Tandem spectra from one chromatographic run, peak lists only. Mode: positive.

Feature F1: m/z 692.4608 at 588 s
1. 551.4535:1.00
2. 552.4579:0.30
3. 239.2176:0.13
4. 109.0923:0.12
5. 549.4366:0.11
6. 313.2490:0.09
7. 553.4597:0.08
8. 283.2605:0.08
9. 282.2562:0.08
10. 137.1189:0.07

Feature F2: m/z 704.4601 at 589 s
1. 563.4542:1.00
2. 564.4538:0.52
3. 117.0784:0.15
4. 565.4612:0.15
5. 239.2163:0.13
6. 186.1058:0.12
7. 194.9901:0.11
8. 380.2130:0.11
9. 670.3800:0.11
10. 135.1058:0.10

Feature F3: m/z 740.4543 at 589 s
1. 163.9939:1.00
2. 603.4819:0.99
3. 599.4486:0.48
4. 577.4664:0.43
5. 740.4547:0.43
6. 120.9550:0.37
7. 697.4175:0.37
8. 600.4493:0.34
9. 109.0910:0.24
10. 265.2298:0.23

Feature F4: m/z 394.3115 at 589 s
1. 394.3129:1.00
2. 134.0851:0.17
3. 323.2321:0.03
4. 322.2234:0.02
5. 135.0889:0.02
6. 324.2351:0.01
7. 379.2841:0.01

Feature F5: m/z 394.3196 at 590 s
1. 394.3193:1.00
2. 134.0872:0.24
3. 323.2387:0.03
4. 135.0904:0.03
5. 322.2322:0.03

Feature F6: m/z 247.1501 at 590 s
1. 124.0784:1.00
2. 205.0954:0.15
3. 148.0742:0.13
4. 136.0733:0.09
5. 125.0846:0.09
6. 83.0517:0.09
7. 115.0421:0.09
8. 93.0613:0.08
9. 106.0809:0.08
10. 172.0791:0.08

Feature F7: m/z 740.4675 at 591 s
1. 603.4935:1.00
2. 163.9967:0.64
3. 120.9571:0.54
4. 697.4228:0.54
5. 599.4552:0.34
6. 740.4694:0.34
7. 578.4782:0.28
8. 577.4805:0.28
9. 339.2672:0.20
10. 265.2346:0.16

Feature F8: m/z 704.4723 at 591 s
1. 563.4636:1.00
2. 564.4673:0.49
3. 438.2531:0.16
4. 493.2924:0.15
5. 295.2583:0.14
6. 175.1216:0.14
7. 554.3336:0.13
8. 474.2734:0.13
9. 294.2554:0.12
10. 525.8147:0.12

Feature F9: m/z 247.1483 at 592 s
1. 124.0772:1.00
2. 107.0520:0.18
3. 206.1261:0.18
4. 148.0788:0.13
5. 165.1197:0.11
6. 125.0811:0.11
7. 165.0977:0.10
8. 179.0764:0.10
9. 164.0740:0.10
10. 128.0461:0.09

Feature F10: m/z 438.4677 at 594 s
1. 438.4666:1.00
2. 91.0461:0.11
3. 301.1107:0.10
4. 409.2027:0.09
5. 299.1753:0.09
6. 120.0840:0.08
7. 173.1217:0.08
8. 281.7466:0.08
9. 226.0275:0.08
10. 364.2088:0.08

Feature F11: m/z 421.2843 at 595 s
1. 421.2865:1.00
2. 366.2230:0.21
3. 365.2242:0.20
4. 321.1217:0.13
5. 419.2510:0.13
6. 249.2878:0.11
7. 215.0799:0.10
8. 295.3151:0.10
9. 62.9759:0.10
10. 419.3661:0.10

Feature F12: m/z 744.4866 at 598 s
1. 603.4802:1.00
2. 604.4856:0.77
3. 308.2677:0.33
4. 605.4864:0.25
5. 679.3964:0.22
6. 505.2877:0.19
7. 600.4553:0.18
8. 265.2325:0.16
9. 339.2555:0.16
10. 445.2416:0.15

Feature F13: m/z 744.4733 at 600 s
1. 603.4714:1.00
2. 604.4718:0.54
3. 605.4856:0.23
4. 600.4406:0.16
5. 447.2505:0.16
6. 308.2625:0.15
7. 95.0746:0.14
8. 163.9911:0.13
9. 265.2265:0.13
10. 387.1961:0.11

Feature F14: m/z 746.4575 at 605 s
1. 603.4897:1.00
2. 604.5001:0.66
3. 131.0800:0.32
4. 605.5013:0.29
5. 746.4476:0.29
6. 554.3345:0.26
7. 699.4270:0.25
8. 255.1399:0.23
9. 233.1563:0.22
10. 447.2604:0.21

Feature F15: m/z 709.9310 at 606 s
1. 554.3287:1.00
2. 709.9359:0.91
3. 623.3827:0.78
4. 146.0796:0.77
5. 424.2334:0.75
6. 525.3072:0.73
7. 467.7834:0.72
8. 447.2594:0.71
9. 467.2790:0.68
10. 109.0691:0.66

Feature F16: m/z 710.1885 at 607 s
1. 710.1910:1.00
2. 117.0839:0.36
3. 409.2419:0.32
4. 175.1208:0.25
5. 583.3507:0.23
6. 168.0994:0.22
7. 233.1549:0.22
8. 438.2564:0.22
9. 699.4407:0.22
10. 496.2941:0.19

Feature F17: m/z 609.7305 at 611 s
1. 609.7275:1.00
2. 287.1567:0.22
3. 429.2770:0.21
4. 496.3144:0.20
5. 539.1736:0.20
6. 221.0290:0.20
7. 322.1949:0.20
8. 409.2369:0.20
9. 373.2237:0.18
10. 343.2194:0.18

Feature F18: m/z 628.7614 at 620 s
1. 628.7607:1.00
2. 507.9861:0.16
3. 438.7979:0.15
4. 506.6653:0.15
5. 625.0552:0.15
6. 467.3222:0.14
7. 117.0902:0.14
8. 563.3827:0.14
9. 97.0847:0.14
10. 107.9751:0.14

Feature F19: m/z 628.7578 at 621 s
1. 628.7549:1.00
2. 625.4459:0.28
3. 380.2453:0.27
4. 438.7891:0.26
5. 467.3084:0.25
6. 539.9711:0.20
7. 626.4177:0.18
8. 481.2658:0.17
9. 205.0805:0.17
10. 447.2892:0.17

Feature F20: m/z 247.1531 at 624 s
1. 124.0803:1.00
2. 148.0775:0.20
3. 125.0822:0.12
4. 120.9752:0.09
5. 126.0854:0.08
6. 135.0612:0.07
7. 152.0527:0.07
8. 155.0679:0.07
9. 178.0887:0.07
10. 109.1009:0.07

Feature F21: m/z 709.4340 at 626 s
1. 709.4285:1.00
2. 612.3635:0.66
3. 707.4309:0.48
4. 313.1765:0.47
5. 551.6646:0.46
6. 473.9487:0.45
7. 409.2425:0.43
8. 108.0842:0.41
9. 438.2500:0.38
10. 175.1194:0.37

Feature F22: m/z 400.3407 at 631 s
1. 400.3405:1.00
2. 297.2617:0.13
3. 210.0734:0.13
4. 161.0913:0.09
5. 343.1976:0.09
6. 140.0762:0.09
7. 245.1705:0.09
8. 284.9035:0.08
9. 172.1258:0.08
10. 352.1437:0.08

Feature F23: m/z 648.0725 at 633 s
1. 648.0723:1.00
2. 447.2785:0.30
3. 438.7780:0.24
4. 525.3303:0.21
5. 438.2613:0.21
6. 322.1880:0.18
7. 117.0846:0.17
8. 351.2029:0.16
9. 612.3862:0.16
10. 496.3080:0.16

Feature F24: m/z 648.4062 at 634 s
1. 648.4055:1.00
2. 496.2987:0.29
3. 389.2260:0.20
4. 554.8319:0.15
5. 467.2685:0.15
6. 380.2288:0.14
7. 390.2432:0.12
8. 505.2999:0.12
9. 351.7104:0.11
10. 438.2607:0.11

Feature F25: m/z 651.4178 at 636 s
1. 648.4224:1.00
2. 648.7498:0.53
3. 648.0839:0.50
4. 649.0858:0.48
5. 651.4186:0.35
6. 186.1202:0.17
7. 649.6524:0.16
8. 533.6770:0.15
9. 648.6602:0.13
10. 648.8320:0.13

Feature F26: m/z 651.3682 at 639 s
1. 648.3672:1.00
2. 648.0370:0.72
3. 648.7009:0.53
4. 649.3506:0.40
5. 525.2902:0.37
6. 651.3672:0.32
7. 649.1066:0.27
8. 649.3789:0.27
9. 649.0258:0.26
10. 612.3389:0.26

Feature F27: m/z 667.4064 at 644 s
1. 667.4024:1.00
2. 447.2490:0.25
3. 175.1210:0.19
4. 115.0672:0.18
5. 497.3015:0.17
6. 380.2188:0.15
7. 612.3641:0.12
8. 439.2816:0.12
9. 561.3160:0.12
10. 416.2454:0.11

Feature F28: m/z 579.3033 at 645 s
1. 579.3000:1.00
2. 489.5477:0.10
3. 327.2000:0.10
4. 373.1956:0.10
5. 325.2089:0.09
6. 328.0939:0.09
7. 411.1056:0.09
8. 269.9333:0.08
9. 90.9738:0.08
10. 182.8801:0.08

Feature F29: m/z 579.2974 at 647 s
1. 579.3008:1.00
2. 327.1949:0.15
3. 202.0283:0.13
4. 344.1928:0.13
5. 514.9680:0.12
6. 245.7877:0.12
7. 149.1231:0.12
8. 337.1630:0.12
9. 162.9837:0.11
10. 135.0661:0.11

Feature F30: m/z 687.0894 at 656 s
1. 685.3865:1.00
2. 687.0911:0.79
3. 467.2828:0.20
4. 679.4065:0.17
5. 641.3768:0.16
6. 331.1851:0.15
7. 194.9924:0.14
8. 525.3058:0.13
9. 492.7913:0.13
10. 438.7636:0.12

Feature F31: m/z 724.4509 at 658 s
1. 685.4032:1.00
2. 686.4058:0.50
3. 724.4493:0.20
4. 679.4247:0.15
5. 687.4076:0.15
6. 583.8895:0.14
7. 396.9064:0.12
8. 380.2314:0.11
9. 414.7542:0.11
10. 496.2964:0.10

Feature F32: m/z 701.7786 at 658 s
1. 701.7739:1.00
2. 700.1757:0.28
3. 699.9378:0.26
4. 175.1308:0.24
5. 679.4353:0.19
6. 380.2322:0.19
7. 146.0883:0.18
8. 496.3015:0.18
9. 409.2455:0.17
10. 496.3384:0.17

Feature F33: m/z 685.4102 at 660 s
1. 685.4153:1.00
2. 563.3635:0.18
3. 641.4107:0.16
4. 438.2657:0.16
5. 612.3851:0.15
6. 447.2723:0.15
7. 583.8608:0.13
8. 448.5267:0.12
9. 387.7278:0.11
10. 239.1313:0.11

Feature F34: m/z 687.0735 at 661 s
1. 687.0750:1.00
2. 685.3758:0.18
3. 313.1843:0.09
4. 447.2494:0.09
5. 679.3808:0.09
6. 467.2701:0.08
7. 554.8261:0.08
8. 466.2694:0.08
9. 582.3350:0.07
10. 641.8763:0.07

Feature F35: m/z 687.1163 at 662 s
1. 687.1174:1.00
2. 409.2639:0.08
3. 447.2811:0.08
4. 380.2299:0.07
5. 117.0837:0.07
6. 438.7701:0.07
7. 670.4365:0.06
8. 496.3125:0.06
9. 612.3931:0.06
10. 231.1521:0.06

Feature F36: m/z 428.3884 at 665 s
1. 428.3924:1.00
2. 327.2225:0.15
3. 308.1309:0.13
4. 90.9780:0.11
5. 158.9678:0.11
6. 306.1660:0.11
7. 109.0639:0.11
8. 283.9268:0.11
9. 324.9543:0.10
10. 273.8515:0.10

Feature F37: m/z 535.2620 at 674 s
1. 535.2625:1.00
2. 183.0427:0.22
3. 301.1798:0.14
4. 123.0276:0.14
5. 230.9656:0.13
6. 343.1906:0.11
7. 186.0467:0.11
8. 212.9776:0.11
9. 277.0157:0.11
10. 224.1647:0.11

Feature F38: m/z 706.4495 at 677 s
1. 706.4474:1.00
2. 583.3556:0.13
3. 351.2034:0.12
4. 703.6821:0.12
5. 409.2484:0.11
6. 505.3080:0.10
7. 702.9498:0.10
8. 703.4374:0.09
9. 703.9507:0.07
10. 641.4123:0.07

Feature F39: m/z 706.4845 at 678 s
1. 706.4844:1.00
2. 703.9926:0.09
3. 389.2499:0.09
4. 255.1577:0.08
5. 157.1049:0.08
6. 435.2888:0.08
7. 409.2649:0.08
8. 496.3279:0.07
9. 703.0052:0.07
10. 380.2481:0.07

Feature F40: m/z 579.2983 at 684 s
1. 579.2974:1.00
2. 373.1949:0.20
3. 206.9684:0.16
4. 210.0598:0.13
5. 327.1968:0.13
6. 171.0469:0.13
7. 425.1173:0.13
8. 577.3624:0.12
9. 227.0125:0.12
10. 160.1434:0.11

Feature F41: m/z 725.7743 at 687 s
1. 725.7725:1.00
2. 724.1761:0.39
3. 117.0830:0.18
4. 467.2684:0.18
5. 563.3434:0.15
6. 215.1251:0.13
7. 512.2877:0.13
8. 710.6902:0.11
9. 124.0728:0.10
10. 379.2130:0.10

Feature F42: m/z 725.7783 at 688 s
1. 725.7794:1.00
2. 612.3758:0.41
3. 724.2062:0.36
4. 723.9462:0.34
5. 313.1761:0.24
6. 409.2451:0.23
7. 724.0574:0.22
8. 545.3387:0.21
9. 117.0838:0.20
10. 525.3178:0.16

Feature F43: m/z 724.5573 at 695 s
1. 724.5465:1.00
2. 409.2996:0.59
3. 117.0995:0.54
4. 157.1157:0.41
5. 244.1818:0.33
6. 554.4157:0.32
7. 380.2738:0.31
8. 409.8026:0.30
9. 186.1373:0.29
10. 467.3502:0.28

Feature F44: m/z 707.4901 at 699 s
1. 707.4937:1.00
2. 175.1375:0.29
3. 487.6681:0.26
4. 621.4348:0.24
5. 703.9860:0.24
6. 438.3062:0.22
7. 102.0694:0.20
8. 351.2305:0.20
9. 525.5515:0.20
10. 634.1748:0.20

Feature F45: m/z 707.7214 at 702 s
1. 512.6710:1.00
2. 670.4553:0.86
3. 409.7717:0.81
4. 496.3328:0.80
5. 691.0096:0.77
6. 319.3234:0.73
7. 233.1786:0.72
8. 315.9505:0.71
9. 704.1990:0.70
10. 473.9225:0.70

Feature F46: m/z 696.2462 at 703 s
1. 696.2426:1.00
2. 389.2669:0.26
3. 438.3128:0.26
4. 117.0957:0.25
5. 493.3537:0.23
6. 678.4705:0.22
7. 583.4099:0.20
8. 692.8900:0.20
9. 342.2456:0.19
10. 621.4338:0.17

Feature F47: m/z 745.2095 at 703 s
1. 745.2073:1.00
2. 467.3233:0.45
3. 743.5344:0.41
4. 468.3422:0.28
5. 409.9632:0.24
6. 447.3188:0.24
7. 373.2608:0.23
8. 267.1835:0.23
9. 496.3502:0.22
10. 175.1376:0.21

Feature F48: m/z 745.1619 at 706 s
1. 745.1627:1.00
2. 377.9063:0.18
3. 728.4903:0.13
4. 525.8345:0.13
5. 380.2410:0.13
6. 663.4282:0.12
7. 164.0989:0.12
8. 701.0485:0.12
9. 175.1291:0.12
10. 695.9470:0.12

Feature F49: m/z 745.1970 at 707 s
1. 745.1959:1.00
2. 743.5002:0.17
3. 737.5174:0.13
4. 467.3232:0.13
5. 712.8873:0.12
6. 447.2994:0.12
7. 409.2774:0.11
8. 555.3929:0.11
9. 438.8065:0.11
10. 612.4248:0.10

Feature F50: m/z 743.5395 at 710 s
1. 496.8427:1.00
2. 554.3824:0.94
3. 505.3468:0.80
4. 679.4830:0.77
5. 728.5052:0.73
6. 724.5120:0.70
7. 728.2849:0.68
8. 621.4354:0.66
9. 737.5212:0.61
10. 496.3344:0.60

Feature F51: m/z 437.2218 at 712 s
1. 437.2198:1.00
2. 163.0090:0.30
3. 325.2402:0.19
4. 435.3602:0.16
5. 81.8750:0.14
6. 208.1267:0.13
7. 146.0020:0.12
8. 226.9915:0.12
9. 389.1466:0.12
10. 175.0426:0.11

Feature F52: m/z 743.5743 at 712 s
1. 467.3407:1.00
2. 380.2789:1.00
3. 679.5187:1.00
4. 554.4011:0.75
5. 371.2634:0.74
6. 525.3845:0.74
7. 737.5511:0.73
8. 629.4588:0.66
9. 621.4781:0.64
10. 728.5312:0.62

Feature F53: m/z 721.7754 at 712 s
1. 721.7747:1.00
2. 554.4122:0.29
3. 409.7917:0.24
4. 525.3900:0.23
5. 496.3630:0.21
6. 612.4498:0.21
7. 186.1348:0.20
8. 255.1737:0.20
9. 583.4396:0.18
10. 467.3404:0.17

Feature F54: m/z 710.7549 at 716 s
1. 710.7560:1.00
2. 496.3547:0.55
3. 707.7542:0.49
4. 409.2792:0.44
5. 409.8000:0.40
6. 447.3069:0.39
7. 525.3613:0.32
8. 373.2533:0.32
9. 554.3956:0.30
10. 429.3149:0.29

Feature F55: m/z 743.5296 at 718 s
1. 563.3781:1.00
2. 740.0010:0.93
3. 584.4004:0.90
4. 496.8297:0.85
5. 389.2550:0.84
6. 710.9996:0.78
7. 737.5015:0.63
8. 740.5093:0.63
9. 474.6592:0.62
10. 438.2916:0.58

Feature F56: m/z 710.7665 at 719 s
1. 710.7601:1.00
2. 389.2743:0.47
3. 496.3528:0.39
4. 380.7618:0.33
5. 641.4683:0.26
6. 186.1322:0.26
7. 467.3203:0.24
8. 468.3264:0.24
9. 679.4908:0.23
10. 380.2673:0.23

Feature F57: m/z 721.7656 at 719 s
1. 721.7652:1.00
2. 380.2590:0.49
3. 438.3112:0.40
4. 467.3480:0.38
5. 447.3141:0.36
6. 612.9495:0.36
7. 641.9716:0.36
8. 487.3437:0.33
9. 583.4235:0.33
10. 438.8135:0.32

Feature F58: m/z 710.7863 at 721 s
1. 710.7904:1.00
2. 447.3370:0.30
3. 525.4034:0.21
4. 157.1171:0.21
5. 409.3027:0.20
6. 708.2936:0.19
7. 496.8848:0.18
8. 701.8587:0.17
9. 409.7994:0.17
10. 641.9959:0.17

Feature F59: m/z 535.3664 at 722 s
1. 535.3707:1.00
2. 202.0658:0.14
3. 183.0531:0.13
4. 343.2677:0.13
5. 88.9411:0.12
6. 184.0416:0.12
7. 166.0795:0.12
8. 479.2376:0.11
9. 345.9063:0.11
10. 139.0483:0.11

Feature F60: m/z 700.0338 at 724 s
1. 700.0292:1.00
2. 409.2995:0.58
3. 380.2799:0.31
4. 671.0264:0.28
5. 409.8031:0.26
6. 157.1344:0.25
7. 641.4908:0.24
8. 163.0144:0.24
9. 683.9311:0.23
10. 158.9760:0.22

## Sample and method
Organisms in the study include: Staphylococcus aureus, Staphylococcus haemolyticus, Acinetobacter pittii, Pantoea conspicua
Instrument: maXis
Material: bacterial isolate extract
Method: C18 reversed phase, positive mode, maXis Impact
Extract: 50% methanol
Title: Metabolome vs Metagenome Project
MassIVE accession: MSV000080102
